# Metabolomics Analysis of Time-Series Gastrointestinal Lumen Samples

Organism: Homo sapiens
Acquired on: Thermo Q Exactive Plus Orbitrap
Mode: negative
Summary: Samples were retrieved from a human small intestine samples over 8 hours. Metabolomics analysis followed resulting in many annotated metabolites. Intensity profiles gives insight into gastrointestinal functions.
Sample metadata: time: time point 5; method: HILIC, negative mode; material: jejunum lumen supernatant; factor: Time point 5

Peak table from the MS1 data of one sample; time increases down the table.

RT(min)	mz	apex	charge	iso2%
10.12	115.988	1.8e5	-	-
10.12	131.983	1.8e5	1	-
10.12	113.023	1.3e5	-	-
10.12	116.927	1.2e5	-	-
10.13	148.948	1.0e5	1	55
10.13	264.927	9.8e4	1	-
10.13	262.929	1.6e5	-	-
10.13	314.969	9.4e4	1	31
10.14	115.002	4.2e5	-	-
10.14	96.968	2.3e5	-	-
10.14	226.965	1.1e5	1	20
10.15	75.007	1.4e5	-	-
10.16	215.032	1.6e5	-	-
10.16	711.219	1.5e5	1	-
10.16	226.995	1.5e5	-	-
10.17	217.047	9.8e4	-	-
10.18	96.959	3.3e5	-	-
10.18	112.984	2.8e5	-	-
10.21	115.002	6.2e5	-	-
10.22	135.047	1.4e5	1	-
10.23	115.002	7.5e5	-	-
10.23	134.016	5.0e5	-	-
10.23	135.028	3.5e5	-	-
10.23	160.840	1.2e5	-	-
10.23	133.040	8.9e4	-	-
10.23	161.044	3.7e5	-	-
10.23	113.023	1.2e5	-	-
10.24	96.959	2.7e5	-	-
10.24	96.968	2.5e5	-	-
10.25	101.023	2.5e5	-	-
10.25	96.959	2.2e5	-	-
10.25	133.008	1.1e5	-	-
10.26	133.016	2.7e5	-	-
10.27	87.007	1.3e5	-	-
10.27	135.047	1.3e5	-	-
10.28	133.007	1.0e5	-	-
10.28	135.028	3.3e5	1	-
10.28	101.023	2.6e5	-	-
10.28	132.986	1.2e5	-	-
10.29	113.023	1.3e5	1	-
